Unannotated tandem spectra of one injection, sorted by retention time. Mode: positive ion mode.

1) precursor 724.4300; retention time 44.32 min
       m/z         RA
=====================
   191.145        237
   192.149        146
   213.127       1558
   214.131       1043
   215.134        229
   532.284        825
   533.287       2866
   534.290       2939
   724.428      10000

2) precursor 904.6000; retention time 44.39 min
       m/z         RA
=====================
    97.102        898
   117.092       1646
   118.050        437
   131.071        558
   133.087      10000
   163.158        464
   177.114       3118
   236.960        414
   527.444        408
   561.260        410
   586.067        409
   650.153        422
   893.008        509

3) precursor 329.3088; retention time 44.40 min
       m/z         RA
=====================
    98.985      10000
   116.969        501
   121.103        464
   133.103        652
   174.994        622
   195.037       1262
   254.043        483
   268.266       1337
   276.834        417
   309.882        414
   326.714        413

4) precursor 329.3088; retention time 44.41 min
       m/z         RA
=====================
   175.059        635
   250.986       2664
   253.096       7812
   255.187        535
   257.295       1600
   268.204       2039
   273.234        971
   311.308      10000
   312.317        804

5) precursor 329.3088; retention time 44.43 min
       m/z         RA
=====================
   174.985       1449
   177.059        540
   189.147        428
   251.026       3628
   253.000       5669
   254.053        476
   268.317       1580
   273.250        554
   287.323        444
   294.292        573
   301.308        570
   311.319      10000

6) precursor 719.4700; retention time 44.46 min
       m/z         RA
=====================
   135.082       1333
   136.084        589
   141.842        404
   163.150        486
   184.075        786
   191.145      10000
   192.149       6958
   193.152       1826
   257.841        445
   478.041        416
   491.810        421
   521.780        421
   588.295        961
   664.317        491

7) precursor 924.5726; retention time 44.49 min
       m/z         RA
=====================
   539.736       2131
   596.593       3249
   611.692       1577
   651.375       1907
   695.881       1471
   706.429       3811
   740.932       5642
   775.880       1453
   848.504       1544
   868.731       2096
   882.542       2033
   888.468       1705
   906.694      10000
   907.759       4059

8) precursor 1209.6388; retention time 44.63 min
       m/z         RA
=====================
   738.514        724
   740.210        861
   928.643       1752
   968.491       2930
  1006.505       1752
  1024.534       5967
  1026.059        567
  1033.593        628
  1062.523       5400
  1080.641      10000
  1083.005       1443
  1136.125       1198
  1136.858        934
  1174.825       1100

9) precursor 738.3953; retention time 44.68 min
       m/z         RA
=====================
   453.900        414
   532.380        428
   548.286      10000
   597.633        502
   682.261       3237
   695.510        687
   720.507        504

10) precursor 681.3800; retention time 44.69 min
       m/z         RA
=====================
   369.762        553
   397.140        730
   419.415        442
   439.428        614
   504.344        549
   621.507       2893
   622.404      10000
   625.382       1653
   646.163        576
   649.688        520
   663.729       1487
   672.916        533

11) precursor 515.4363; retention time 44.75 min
       m/z         RA
=====================
   403.364        418
   443.508       1520
   452.418        754
   455.360        565
   459.307       4319
   469.739        684
   497.460      10000
   498.517       2576
   499.568        415

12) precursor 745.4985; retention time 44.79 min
       m/z         RA
=====================
   191.047       6895
   219.163       2944
   325.308        839
   410.178       4082
   508.388       1076
   532.210       4138
   555.453        624
   588.376       3618
   604.622       2042
   616.409       1007
   644.339      10000
   700.337       9697
   727.525        648
   728.528        991

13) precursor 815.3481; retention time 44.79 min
       m/z         RA
=====================
   116.969       3240
   184.075       1912
   195.038      10000

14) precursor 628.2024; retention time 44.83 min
       m/z         RA
=====================
   223.082       3622
   341.351       5957
   344.276       2077
   355.253       3081
   371.225      10000
   445.317       2265
   565.591       1856
   568.443       1797
   571.507       1809
   580.601       2350
   583.541       2895
   593.242       6712
   610.337       5605
   611.371       9005

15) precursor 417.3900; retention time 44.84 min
       m/z         RA
=====================
   165.011        424
   211.015        464
   279.082        579
   305.128       1056
   361.139      10000
   372.450        619
   387.328        945
   399.432       1148
   401.401       3369

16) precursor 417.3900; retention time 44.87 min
       m/z         RA
=====================
   147.004        411
   165.097        586
   210.983        429
   279.145        521
   305.044       1457
   335.113        443
   361.133      10000
   372.424        541
   387.309        872
   399.468       1258
   400.409        665
   401.419       2928

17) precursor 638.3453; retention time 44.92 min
       m/z         RA
=====================
   117.056        497
   311.297       2174
   393.092        879
   394.092        979
   525.184        869
   526.189       2673
   581.248       1567
   582.252      10000

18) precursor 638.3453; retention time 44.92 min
       m/z         RA
=====================
   311.381       1134
   581.307       1841
   582.351      10000
   621.381       7920

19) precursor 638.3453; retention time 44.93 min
       m/z         RA
=====================
   311.343       1026
   581.351       1748
   582.289      10000
   621.374       7056

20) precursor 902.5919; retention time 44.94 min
       m/z         RA
=====================
   323.278       1168
   399.441       1110
   572.448        804
   589.448       1034
   603.682      10000
   625.537        687
   639.440       1082
   712.688       1233
   793.402        844
   844.256       1074
   857.881       1328
   867.771        738
   882.504        754
   885.749       5532

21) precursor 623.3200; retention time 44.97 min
       m/z         RA
=====================
   147.119        466
   148.122        237
   189.166        131
   190.169        130
   245.000        409
   295.113        147
   296.116        185
   321.032        158
   377.096        258
   378.100        304
   433.159       1661
   434.162       2943
   435.165       1303
   623.324      10000

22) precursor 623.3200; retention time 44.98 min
       m/z         RA
=====================
   352.191        659
   377.172        864
   378.123       1042
   417.197       2231
   433.176       6395
   434.174       9815
   435.187       2531
   454.151        745
   509.278        611
   510.258       1940
   511.228       1604
   566.317       3047
   567.296       4321
   623.317      10000

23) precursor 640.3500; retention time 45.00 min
       m/z         RA
=====================
   117.056       2803
   311.298       7261
   312.301      10000
   313.304       2181
   331.135       1318
   332.138        970
   387.192        677
   395.096       1042
   433.160        751
   434.164       1173
   527.191       1213
   528.195       1906
   583.255       2432
   584.258       6313

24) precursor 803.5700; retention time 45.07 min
       m/z         RA
=====================
   203.187        604
   219.116      10000
   220.142       8584
   221.160       1794
   730.497       1461
   785.509       1202
   786.566       4812

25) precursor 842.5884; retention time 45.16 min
       m/z         RA
=====================
   448.189       2782
   495.294       3372
   523.770       4598
   539.863       3880
   585.607       4568
   623.513       3258
   627.751       4183
   722.569       4802
   768.801       3471
   806.589       4324
   808.696       3279
   824.693       3655
   825.636       8180
   842.579      10000

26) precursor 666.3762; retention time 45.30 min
       m/z         RA
=====================
   271.208        702
   279.117        881
   335.180       1080
   433.158        453
   453.128        749
   509.190       3970
   565.254       1683
   621.317      10000

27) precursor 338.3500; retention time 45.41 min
       m/z         RA
=====================
   170.058        436
   184.079        455
   198.203        543
   212.260        659
   226.249        629
   240.220        570
   247.232        522
   254.304        834
   268.223        756
   282.275       1072
   303.271       5039
   321.314      10000

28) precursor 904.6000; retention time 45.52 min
       m/z         RA
=====================
   385.428        961
   603.643       1372
   604.591        882
   605.640       1608
   635.401        556
   862.644        663
   886.310        417
   887.761      10000

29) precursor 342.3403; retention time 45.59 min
       m/z         RA
=====================
    95.086       9300
    97.102       7693
   109.103      10000
   180.030       5166
   210.181       5811
   261.842       7512
   286.285       8491
   339.656       7128

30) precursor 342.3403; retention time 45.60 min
       m/z         RA
=====================
   268.285        588
   286.221       1186
   287.131        472
   324.346       2194
   325.238      10000

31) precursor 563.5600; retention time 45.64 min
       m/z         RA
=====================
   282.287      10000
   507.322        641
   545.516       1309
   546.747        690

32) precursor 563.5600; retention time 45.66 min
       m/z         RA
=====================
   237.239        403
   282.274      10000
   283.277        477
   475.145        840
   491.570       1320
   507.341       1517
   545.591       1897
   546.648       1156

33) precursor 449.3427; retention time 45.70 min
       m/z         RA
=====================
   183.169        602
   337.322        502
   377.350        549
   393.148       1533
   403.454        488
   421.459        889
   430.440        514
   431.411      10000
   432.375       1373

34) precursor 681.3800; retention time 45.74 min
       m/z         RA
=====================
   569.384        426
   621.466       1653
   622.416      10000
   625.386        553
   639.381        412
   652.398        647
   656.207        450
   663.451        641

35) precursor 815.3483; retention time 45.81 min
       m/z         RA
=====================
   116.969       3176
   184.076       2988
   195.038      10000
   219.176        763

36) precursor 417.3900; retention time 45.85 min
       m/z         RA
=====================
   165.046        411
   305.006       1049
   335.213        504
   361.081      10000
   387.177       1191
   399.354        984
   401.404       1016

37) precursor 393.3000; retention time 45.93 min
       m/z         RA
=====================
   113.124       2659
   114.132       2003
   148.998       5215
   150.021       6162
   151.004       3591
   155.025       1677
   167.048       1523
   263.211       1891
   280.165       5151
   281.167       7891
   337.065       6675
   357.431       1321
   375.341      10000
   376.416       1350

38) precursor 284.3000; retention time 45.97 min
       m/z         RA
=====================
   102.104        405
   150.175        472
   200.229        448
   248.297       2334
   249.267       5264
   266.285       3950
   267.268      10000

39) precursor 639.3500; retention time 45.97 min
       m/z         RA
=====================
   331.136        782
   377.093        599
   387.197        845
   395.097        531
   433.157       1421
   526.190       1345
   527.193       2463
   582.252       1782
   583.255      10000

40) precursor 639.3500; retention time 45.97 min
       m/z         RA
=====================
   433.186       1059
   582.264       2620
   583.303       9585
   621.369        599
   622.393      10000

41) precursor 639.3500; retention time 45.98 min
       m/z         RA
=====================
   433.217       1103
   582.340       1416
   583.265       9160
   622.362      10000

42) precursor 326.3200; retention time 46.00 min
       m/z         RA
=====================
   185.098        836
   206.254        614
   214.209       1667
   227.207       1012
   228.207       2578
   241.214        586
   242.269        964
   250.979       4482
   254.313        970
   256.315       2473
   270.266       2363
   271.293        767
   308.316      10000
   309.112        710

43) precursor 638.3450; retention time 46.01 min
       m/z         RA
=====================
   393.091        786
   394.094        842
   525.193        601
   526.188       2812
   581.250       1318
   582.252      10000

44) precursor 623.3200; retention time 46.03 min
       m/z         RA
=====================
   147.118        369
   148.122        174
   189.166        155
   190.169        121
   245.000        277
   295.113        121
   296.116        157
   321.032        110
   377.096        235
   378.099        219
   433.159       1476
   434.162       2554
   435.165       1070
   623.324      10000

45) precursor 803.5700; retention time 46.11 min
       m/z         RA
=====================
   203.163        981
   204.198        827
   219.133      10000
   220.132       9102
   221.173       1743
   325.384        502
   413.309       6270
   561.493        409
   697.337        420
   729.777        410
   730.538       1182
   747.396        606
   785.301       1169
   786.552       4866

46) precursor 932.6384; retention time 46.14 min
       m/z         RA
=====================
   312.300       2460
   621.327      10000
   887.545       1241
   914.610        521
   915.567        787

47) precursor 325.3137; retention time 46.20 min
       m/z         RA
=====================
    95.087       6149
    97.102       5456
   105.970       2651
   109.102       7842
   121.943       2919
   123.118       4926
   135.118       3772
   250.313       2090
   271.265      10000
   307.302       4237

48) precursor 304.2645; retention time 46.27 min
       m/z         RA
=====================
   119.899        906
   120.902        798
   206.956        842
   212.150        608
   304.264      10000

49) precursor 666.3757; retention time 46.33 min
       m/z         RA
=====================
   271.209        656
   279.117        827
   335.181       1113
   433.158        482
   453.129        728
   509.190       3755
   565.254       1649
   621.317      10000

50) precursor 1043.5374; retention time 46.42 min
       m/z         RA
=====================
   802.278       6436
   858.306      10000
   859.311        540
   914.433       7285

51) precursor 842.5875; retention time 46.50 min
       m/z         RA
=====================
   559.599       5856
   564.627       9686
   572.652       5533
   585.676       9016
   587.651       4936
   599.604       4852
   624.337       6764
   630.518       6164
   637.030       4616
   689.639       5274
   702.567       4977
   782.673       8556
   807.357       5180
   824.620      10000

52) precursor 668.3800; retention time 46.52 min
       m/z         RA
=====================
   280.121        454
   336.184        511
   510.194       1644
   511.196       2612
   566.258        534
   567.260       1351
   622.320       1151
   623.324      10000

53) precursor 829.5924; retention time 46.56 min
       m/z         RA
=====================
   203.119        495
   219.111      10000
   397.344        544
   572.652        556
   573.537       1780
   612.247        860
   623.582        733
   742.491        640
   769.482        559
   771.575        486
   784.597        727
   793.841        508
   810.645        502
   812.568       1554

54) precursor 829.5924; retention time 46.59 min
       m/z         RA
=====================
   203.169        713
   219.119      10000
   397.444        681
   471.179        597
   572.530        534
   573.537       1207
   759.071        662
   769.891        700
   771.651        477
   773.486        682
   784.565        682
   794.789        652
   811.568       1246
   812.589       1311

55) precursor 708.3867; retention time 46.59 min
       m/z         RA
=====================
   184.075       5522
   185.077       1698
   186.080        930
   279.118       1284
   335.180       1021
   393.785        709
   495.272       2876
   509.189       4258
   529.495        835
   551.334       5830
   565.254       1154
   607.397       3745
   621.317      10000
   667.237       1099

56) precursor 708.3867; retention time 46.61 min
       m/z         RA
=====================
   621.403      10000
   662.985        407
   663.588       8652
   667.394       1398

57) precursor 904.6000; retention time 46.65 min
       m/z         RA
=====================
   549.585       2002
   553.393       1539
   603.544       4426
   604.695       5308
   605.673       4438
   624.325       5312
   631.776       2732
   648.454       1509
   784.568       1909
   808.394       1302
   846.720       1232
   868.991       3511
   872.598       2024
   887.843      10000

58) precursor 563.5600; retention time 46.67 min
       m/z         RA
=====================
   282.297      10000
   434.473        616
   473.504        415
   491.534        934
   507.378        486
   545.654       1927
   546.644       1071
   555.036        410

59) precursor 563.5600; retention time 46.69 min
       m/z         RA
=====================
   265.269        432
   282.233      10000
   491.536       1267
   545.482       1943
   546.537       1169

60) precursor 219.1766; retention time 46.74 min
       m/z         RA
=====================
   121.130       2169
   141.053      10000
   145.044       1620
   149.137       6382
   159.099       2373
   160.191        844
   163.172       4099
   177.075       2112
   201.238       3384
   202.101       1145
   203.192       6460

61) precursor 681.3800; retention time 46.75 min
       m/z         RA
=====================
   341.407        442
   433.240        865
   434.292        525
   552.434        575
   566.470        431
   621.541       2213
   622.402      10000
   624.314        546
   625.432       2983
   639.530       1451
   646.108        950
   663.634        931
   664.599        917
   672.346        417

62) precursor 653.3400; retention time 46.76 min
       m/z         RA
=====================
   117.011       3870
   147.022        446
   165.033        692
   215.086        489
   323.181       1036
   331.091        541
   353.191       1886
   361.100       2878
   371.202        718
   387.153       1667
   417.163      10000
   447.174        555
   623.332       3088

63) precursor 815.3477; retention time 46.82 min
       m/z         RA
=====================
   116.969       2810
   184.075       1893
   195.038      10000

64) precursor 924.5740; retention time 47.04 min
       m/z         RA
=====================
   227.235       7199
   259.131       4771
   325.273       5735
   493.334       8310
   643.403       6314
   652.600       5592
   696.946       4795
   704.579       4863
   706.549       6777
   718.617       5982
   737.571      10000
   766.847       9094
   906.690       7199
   907.559       6925

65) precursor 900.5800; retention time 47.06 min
       m/z         RA
=====================
   484.321        554
   554.455        560
   555.191        614
   577.559        770
   601.628      10000
   603.602       2206
   621.386        742
   623.433        508
   682.462        551
   798.544        556
   815.963        704
   828.452        528
   882.524        641
   883.753       4800

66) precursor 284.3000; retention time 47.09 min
       m/z         RA
=====================
   200.191        482
   249.277       5649
   266.264       4436
   267.316      10000

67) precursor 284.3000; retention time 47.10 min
       m/z         RA
=====================
   200.214        604
   247.272        806
   249.238       4333
   266.237       3577
   267.276      10000

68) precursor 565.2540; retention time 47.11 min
       m/z         RA
=====================
   271.175       1097
   279.101        503
   335.150       1476
   453.165        724
   509.230      10000

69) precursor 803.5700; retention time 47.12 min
       m/z         RA
=====================
   219.176      10000
   220.180       7490
   221.183       1559
   325.323       1337
   453.103        655
   509.174        448

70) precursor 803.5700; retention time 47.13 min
       m/z         RA
=====================
   203.187        812
   204.115        735
   219.149      10000
   220.157       8188
   221.148       1718
   730.332       1483
   785.854       1675
   786.610       3994

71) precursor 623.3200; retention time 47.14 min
       m/z         RA
=====================
   321.026        594
   352.197        683
   377.119       1071
   378.186       1137
   417.189       2321
   433.171       6262
   434.196      10000
   435.188       2291
   454.187        747
   509.312        641
   510.252       2275
   511.246       1588
   566.300       2980
   567.305       3684

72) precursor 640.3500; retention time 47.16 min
       m/z         RA
=====================
   133.088        807
   331.133       1776
   332.138       2256
   377.096        880
   387.197        830
   388.202       1227
   394.089        974
   395.097       1257
   433.159       1193
   434.161       2428
   527.194       2030
   528.194       3159
   583.254       2411
   584.258      10000

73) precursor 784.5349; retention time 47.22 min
       m/z         RA
=====================
   184.076      10000
   261.169        990
   304.249       1022
   511.525       1265
   524.492       1021
   565.386       1486
   566.589       3042
   643.753       1853
   729.281       2429
   730.181       1174
   739.295       1368
   749.639       1646
   766.588       1664
   767.611       6152

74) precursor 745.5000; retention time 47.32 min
       m/z         RA
=====================
   203.069        596
   219.137      10000
   604.609        720
   672.525       1149
   677.417        463
   689.436       1140
   727.438        573
   728.464       2510

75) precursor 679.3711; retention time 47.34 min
       m/z         RA
=====================
   177.146       8390
   184.080       8473
   191.115       3176
   578.343       6668
   591.367       3983
   605.497       5932
   619.611       5780
   620.845       7263
   621.660       6454
   623.555       7146
   625.660       5844
   643.764       6405
   660.999       7361
   662.567      10000

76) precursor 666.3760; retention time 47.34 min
       m/z         RA
=====================
   271.209        686
   279.117        826
   335.181       1011
   433.158        465
   453.129        644
   509.191       3777
   565.254       1554
   621.317      10000

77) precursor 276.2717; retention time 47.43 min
       m/z         RA
=====================
   175.192        845
   175.829        492
   177.140        862
   231.189        771
   240.155        856
   241.239       3508
   248.250        623
   249.315        556
   258.299       2012
   259.311      10000

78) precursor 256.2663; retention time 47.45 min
       m/z         RA
=====================
    71.044       2246
    98.060        944
   102.135       5205
   111.091       1670
   116.108       3345
   121.124       1619
   158.146       4102
   172.176       2676
   181.146       2659
   186.180       1897
   192.181       1022
   200.173       1094
   214.243       1755
   238.216      10000

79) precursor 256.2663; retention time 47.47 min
       m/z         RA
=====================
   100.113       1500
   116.094       4204
   134.967       1608
   151.181       1969
   157.195       1433
   182.171       2417
   198.184       2169
   203.247       2020
   209.136       1946
   212.244       1404
   221.271       2842
   227.160       2966
   239.217      10000
   239.936       4097

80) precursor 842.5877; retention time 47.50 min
       m/z         RA
=====================
   357.759       6775
   520.802       5956
   559.593       6048
   568.724       4416
   586.650       9315
   608.045       4377
   644.661       7461
   665.844       7291
   702.236       4155
   730.482       5013
   811.357       6782
   824.637      10000
   825.487       5131
   826.348       4455

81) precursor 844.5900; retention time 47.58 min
       m/z         RA
=====================
   547.655       2639
   619.317       1869
   626.464       3706
   759.616       2003
   785.596       2194
   786.546       4470
   787.595       1747
   788.568      10000
   789.330       2170
   809.872       5605
   813.506       2725
   825.806       1787
   826.761       2869
   827.729       4048

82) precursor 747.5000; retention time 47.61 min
       m/z         RA
=====================
   184.078       1412
   203.094        997
   204.052        586
   219.111       9106
   220.106      10000
   221.090       2651
   505.309        457
   561.585        484
   606.612       1791
   673.552        699
   674.504       1547
   689.497        517
   729.887       2678
   730.602       6201

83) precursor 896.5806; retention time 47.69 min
       m/z         RA
=====================
   249.161       1428
   269.907       1200
   419.422        964
   453.508       1657
   480.236      10000
   481.254       4581
   533.781       1363
   599.581       2477
   677.625       1495
   678.407       1078
   706.685       1076
   743.949       1145
   878.825       1392
   879.896       4255

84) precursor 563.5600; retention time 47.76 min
       m/z         RA
=====================
   265.321        731
   282.270      10000
   283.159        426
   475.034        783
   491.539       1627
   503.441        402
   527.512        618
   528.565        425
   545.583       2104
   546.583       1058

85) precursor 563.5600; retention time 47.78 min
       m/z         RA
=====================
   282.287      10000
   491.586        828
   545.620       1345
   546.633       1633
   563.559       2690

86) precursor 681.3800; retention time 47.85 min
       m/z         RA
=====================
   341.265        446
   397.175       1385
   399.023        540
   433.232        924
   569.787        430
   609.646        687
   621.491       2812
   622.360      10000
   624.808        947
   625.440       1727
   657.540        422
   663.526       1126

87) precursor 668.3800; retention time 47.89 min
       m/z         RA
=====================
   279.118        411
   280.121        426
   336.184        544
   510.194       1493
   511.196       2666
   566.257        485
   567.260       1433
   622.320       1152
   623.324      10000

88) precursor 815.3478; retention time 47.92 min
       m/z         RA
=====================
   116.969       2810
   184.075       2010
   195.038      10000

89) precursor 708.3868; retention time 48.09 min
       m/z         RA
=====================
   184.075       7598
   185.079       1621
   271.211        847
   279.115        885
   433.157        909
   482.256        724
   495.269       3479
   509.189       3352
   551.334       6909
   565.247        909
   567.477        639
   607.397       4690
   621.317      10000
   667.241        742

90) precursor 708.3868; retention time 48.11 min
       m/z         RA
=====================
   607.442        545
   621.364      10000
   663.491       8857
   667.364        481
   690.620        448

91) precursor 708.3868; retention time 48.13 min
       m/z         RA
=====================
   607.453        858
   621.350      10000
   663.502       9297
   667.363        790

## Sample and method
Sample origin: Mus musculus
Acquired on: LTQ Orbitrap Velos
Study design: Lipidomics of mouse dendritic cells infected with wild-type West Nile virus (NY strain), compared with mock-inoculated and untreated cells. Cells were sampled over a time course from 0 to 24 hours with two biological replicates per condition.
Preparation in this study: Lipid extraction from about 2x10^5 dendritic cells; LC-MS in positive ion mode on an LTQ Orbitrap Velos.
Method: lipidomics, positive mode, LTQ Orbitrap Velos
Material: dendritic cells
Time: 4 h
Treatment: mock inoculum
Data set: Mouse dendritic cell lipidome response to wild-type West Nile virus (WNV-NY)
